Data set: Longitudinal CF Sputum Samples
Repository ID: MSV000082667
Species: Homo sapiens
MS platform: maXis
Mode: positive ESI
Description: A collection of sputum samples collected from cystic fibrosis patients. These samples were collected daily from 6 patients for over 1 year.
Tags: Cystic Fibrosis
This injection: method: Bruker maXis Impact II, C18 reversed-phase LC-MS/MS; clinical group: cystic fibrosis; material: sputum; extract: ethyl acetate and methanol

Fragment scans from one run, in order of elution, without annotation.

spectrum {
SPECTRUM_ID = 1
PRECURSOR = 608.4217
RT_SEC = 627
mz, I [%]
173.158, 12
175.125, 14
181.126, 12
210.079, 14
223.065, 29
225.051, 25
238.070, 30
283.264, 14
297.076, 18
299.059, 16
307.173, 15
350.194, 30
355.071, 20
383.190, 20
480.331, 22
495.291, 46
606.431, 30
608.420, 100
}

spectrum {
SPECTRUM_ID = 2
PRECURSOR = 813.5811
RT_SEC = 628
mz, I [%]
157.120, 17
175.133, 34
184.073, 100
186.125, 16
247.170, 17
291.211, 16
331.214, 14
357.779, 15
380.165, 29
408.298, 16
505.332, 15
524.378, 14
563.367, 14
795.535, 16
809.628, 17
810.596, 76
811.606, 82
813.573, 40
}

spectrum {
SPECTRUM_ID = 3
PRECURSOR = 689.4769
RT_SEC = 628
mz, I [%]
184.074, 12
263.210, 10
281.138, 13
306.132, 15
308.148, 19
309.174, 10
325.162, 11
340.155, 10
359.190, 10
610.476, 10
626.441, 15
627.440, 14
628.464, 10
629.446, 13
632.454, 10
686.465, 79
687.474, 29
689.477, 100
}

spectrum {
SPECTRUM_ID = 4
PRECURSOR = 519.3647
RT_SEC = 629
mz, I [%]
111.117, 5
115.963, 8
158.123, 4
164.152, 6
208.175, 5
209.122, 8
239.049, 4
240.129, 5
250.149, 6
269.148, 4
278.133, 6
296.153, 6
297.164, 5
404.323, 4
407.240, 30
408.238, 15
459.415, 5
519.365, 100
}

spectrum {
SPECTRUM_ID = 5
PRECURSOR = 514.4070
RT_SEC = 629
mz, I [%]
109.063, 19
137.058, 8
153.055, 9
153.078, 6
181.049, 100
182.053, 8
190.983, 5
199.058, 15
235.091, 5
237.117, 4
256.262, 8
257.258, 6
283.263, 18
284.261, 6
321.284, 5
360.240, 5
449.318, 10
512.503, 8
}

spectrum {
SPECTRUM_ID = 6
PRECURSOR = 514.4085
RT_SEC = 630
mz, I [%]
74.046, 6
97.064, 6
109.064, 8
125.060, 24
153.056, 20
161.130, 6
172.067, 8
181.049, 100
182.054, 21
199.060, 17
200.068, 8
235.159, 7
251.174, 8
255.120, 11
256.263, 27
256.295, 8
283.258, 11
512.504, 11
}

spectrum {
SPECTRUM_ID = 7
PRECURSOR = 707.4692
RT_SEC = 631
mz, I [%]
184.074, 100
185.072, 9
219.098, 7
221.073, 6
223.096, 6
259.131, 6
290.141, 10
318.130, 10
445.453, 7
575.419, 6
595.344, 10
624.506, 7
646.474, 11
692.599, 7
703.511, 6
704.508, 13
705.463, 28
707.471, 89
}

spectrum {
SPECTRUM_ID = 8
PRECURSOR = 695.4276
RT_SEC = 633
mz, I [%]
133.024, 2
173.133, 2
184.072, 5
251.135, 1
253.104, 2
262.181, 2
285.206, 1
290.142, 2
308.187, 1
311.293, 3
312.145, 2
320.178, 2
330.186, 1
475.410, 1
692.467, 5
693.435, 2
693.482, 2
695.427, 100
}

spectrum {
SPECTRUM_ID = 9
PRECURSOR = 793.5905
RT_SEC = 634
mz, I [%]
97.065, 4
98.991, 4
146.988, 7
176.138, 4
184.074, 100
193.121, 4
221.152, 5
301.064, 5
340.146, 5
378.185, 5
661.458, 4
733.255, 4
733.514, 7
734.504, 6
735.502, 4
790.525, 4
790.593, 7
791.564, 10
}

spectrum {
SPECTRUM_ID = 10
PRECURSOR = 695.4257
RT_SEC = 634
mz, I [%]
132.086, 2
137.094, 1
159.118, 1
174.136, 1
184.072, 2
221.163, 1
237.073, 1
282.100, 1
311.293, 3
368.217, 1
412.237, 1
419.214, 1
503.462, 1
569.419, 1
635.370, 1
663.444, 1
693.473, 1
695.426, 100
}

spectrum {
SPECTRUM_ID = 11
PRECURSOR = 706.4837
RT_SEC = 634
mz, I [%]
169.054, 8
171.011, 8
184.072, 66
235.167, 9
244.129, 12
295.086, 8
306.137, 10
445.260, 9
464.279, 9
512.351, 9
534.339, 8
594.354, 10
594.407, 8
624.479, 12
646.457, 40
647.465, 31
703.506, 13
706.482, 100
}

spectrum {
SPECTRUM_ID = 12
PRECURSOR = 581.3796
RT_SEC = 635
mz, I [%]
109.063, 4
111.113, 3
134.032, 4
139.035, 4
166.100, 6
177.163, 6
227.102, 5
249.156, 5
254.172, 5
260.136, 5
263.129, 7
297.307, 5
309.312, 4
428.206, 4
459.414, 5
469.264, 16
524.277, 4
581.377, 100
}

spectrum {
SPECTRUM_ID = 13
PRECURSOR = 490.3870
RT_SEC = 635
mz, I [%]
128.066, 10
129.068, 100
148.080, 7
157.101, 37
158.107, 7
175.077, 10
184.178, 9
185.091, 11
186.094, 7
203.109, 38
204.107, 6
216.111, 6
233.118, 6
274.804, 7
363.793, 7
432.401, 6
487.365, 6
487.504, 7
}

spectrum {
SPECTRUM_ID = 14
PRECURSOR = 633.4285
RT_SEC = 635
mz, I [%]
166.055, 11
177.089, 100
193.117, 22
223.134, 12
265.180, 26
269.193, 11
291.234, 11
295.182, 31
322.167, 12
337.231, 39
362.343, 13
368.241, 13
383.272, 12
409.174, 12
455.329, 20
521.307, 47
522.312, 11
574.447, 18
}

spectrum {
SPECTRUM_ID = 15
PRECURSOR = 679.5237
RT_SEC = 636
mz, I [%]
233.126, 14
241.198, 18
251.139, 16
279.136, 41
307.201, 13
309.140, 14
353.208, 16
391.258, 100
392.262, 57
421.266, 20
437.334, 23
465.332, 45
466.329, 17
483.337, 23
505.328, 16
595.468, 25
607.386, 14
635.466, 21
}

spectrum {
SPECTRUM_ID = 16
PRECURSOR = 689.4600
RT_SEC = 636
mz, I [%]
131.083, 11
132.089, 7
161.097, 7
173.134, 8
184.074, 7
235.130, 6
263.129, 6
309.131, 20
310.142, 16
396.215, 7
435.308, 6
491.337, 6
531.493, 7
576.361, 6
577.326, 15
686.448, 15
687.492, 16
689.457, 100
}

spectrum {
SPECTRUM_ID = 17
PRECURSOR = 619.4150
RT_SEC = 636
mz, I [%]
96.081, 6
97.104, 5
204.110, 6
221.074, 6
236.233, 7
237.240, 7
264.266, 8
355.177, 5
393.975, 9
395.178, 5
427.321, 5
507.293, 24
508.307, 5
558.011, 6
616.557, 12
617.461, 14
617.508, 6
619.416, 100
}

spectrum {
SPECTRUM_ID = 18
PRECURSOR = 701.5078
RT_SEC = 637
mz, I [%]
184.075, 5
304.160, 2
337.268, 5
338.277, 6
376.197, 3
431.251, 3
459.319, 8
460.312, 3
477.255, 2
487.308, 3
488.302, 4
505.321, 2
589.379, 8
590.383, 2
591.391, 2
633.427, 2
698.443, 2
701.506, 100
}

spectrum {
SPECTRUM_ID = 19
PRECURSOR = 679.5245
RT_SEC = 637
mz, I [%]
279.136, 27
280.142, 6
325.213, 9
353.207, 10
391.258, 100
391.316, 8
392.261, 25
393.262, 7
409.269, 12
437.350, 9
465.337, 25
483.350, 8
521.392, 30
522.394, 12
567.394, 13
595.476, 15
621.413, 6
679.526, 18
}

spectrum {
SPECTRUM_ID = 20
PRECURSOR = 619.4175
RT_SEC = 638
mz, I [%]
87.057, 10
167.067, 11
179.066, 9
212.050, 8
215.010, 11
236.238, 11
250.257, 9
264.264, 16
337.233, 8
348.244, 8
475.986, 9
477.361, 8
507.289, 9
508.332, 12
559.999, 8
616.574, 10
617.406, 16
619.421, 100
}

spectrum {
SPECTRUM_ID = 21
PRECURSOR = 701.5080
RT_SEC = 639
mz, I [%]
135.119, 3
137.132, 2
184.074, 10
223.069, 3
337.271, 13
338.278, 4
355.067, 3
364.271, 4
377.180, 2
410.266, 2
432.232, 2
459.319, 10
477.255, 4
487.326, 3
589.375, 10
590.379, 4
698.453, 5
701.508, 100
}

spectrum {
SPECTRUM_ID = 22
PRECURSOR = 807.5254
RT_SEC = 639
mz, I [%]
131.084, 5
146.983, 25
184.074, 50
207.099, 6
293.110, 9
309.107, 7
312.114, 7
362.156, 8
623.497, 9
624.499, 9
745.496, 6
747.493, 15
748.498, 6
749.512, 7
803.544, 5
804.527, 12
805.508, 35
807.524, 100
}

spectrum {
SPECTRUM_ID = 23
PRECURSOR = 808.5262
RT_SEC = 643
mz, I [%]
146.981, 36
184.073, 100
311.113, 13
351.159, 10
380.182, 10
489.304, 13
505.342, 8
602.528, 11
623.502, 19
624.490, 11
625.506, 8
745.486, 9
747.484, 27
748.492, 13
749.527, 17
805.502, 16
806.548, 26
808.524, 71
}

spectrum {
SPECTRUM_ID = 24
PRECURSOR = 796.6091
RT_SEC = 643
mz, I [%]
124.118, 6
184.075, 100
185.078, 12
305.152, 17
323.157, 14
330.128, 5
337.175, 5
435.284, 8
477.303, 6
581.421, 6
587.537, 5
719.562, 8
733.519, 7
734.520, 6
739.500, 6
794.512, 9
794.593, 7
794.647, 5
}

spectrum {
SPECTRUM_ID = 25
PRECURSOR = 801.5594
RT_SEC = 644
mz, I [%]
184.072, 13
291.124, 8
293.101, 8
294.106, 12
309.104, 10
311.114, 30
349.160, 11
366.143, 8
367.176, 20
441.241, 13
580.415, 9
721.573, 8
741.527, 20
742.530, 8
743.565, 11
747.509, 8
799.531, 8
801.561, 100
}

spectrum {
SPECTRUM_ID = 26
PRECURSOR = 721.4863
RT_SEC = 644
mz, I [%]
97.069, 4
167.115, 5
184.073, 27
195.109, 5
203.179, 4
240.098, 4
269.231, 6
324.159, 5
361.187, 4
361.273, 22
362.270, 4
364.269, 5
438.300, 6
607.347, 6
662.491, 8
679.467, 6
719.473, 51
721.486, 100
}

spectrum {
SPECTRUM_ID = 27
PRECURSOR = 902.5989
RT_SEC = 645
mz, I [%]
184.066, 7
184.090, 8
251.131, 10
279.001, 9
283.993, 12
339.116, 7
369.151, 7
377.203, 9
389.175, 7
406.178, 7
407.176, 15
408.191, 9
463.251, 9
482.284, 7
757.560, 8
783.597, 9
900.577, 12
902.598, 100
}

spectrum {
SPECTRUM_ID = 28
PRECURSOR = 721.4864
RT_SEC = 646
mz, I [%]
129.054, 3
133.108, 3
171.121, 3
184.073, 18
221.070, 4
221.097, 4
265.066, 4
267.085, 18
277.142, 4
285.096, 13
334.129, 3
361.271, 18
609.368, 3
660.447, 4
661.468, 6
717.542, 3
719.467, 35
721.483, 100
}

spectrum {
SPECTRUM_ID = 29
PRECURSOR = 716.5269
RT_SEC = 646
mz, I [%]
184.075, 34
195.102, 16
203.073, 15
221.082, 26
222.084, 14
249.073, 38
257.112, 13
265.071, 22
267.086, 100
268.084, 15
283.084, 22
285.096, 71
295.158, 16
313.163, 16
341.162, 55
397.237, 14
713.551, 17
714.567, 18
}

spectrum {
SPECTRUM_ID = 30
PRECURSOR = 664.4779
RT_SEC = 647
mz, I [%]
278.135, 6
311.295, 6
326.121, 3
334.196, 4
380.207, 6
436.266, 5
440.226, 6
446.333, 5
452.304, 3
492.333, 7
508.356, 3
550.375, 7
552.353, 38
553.354, 11
622.479, 3
661.449, 5
662.497, 19
664.479, 100
}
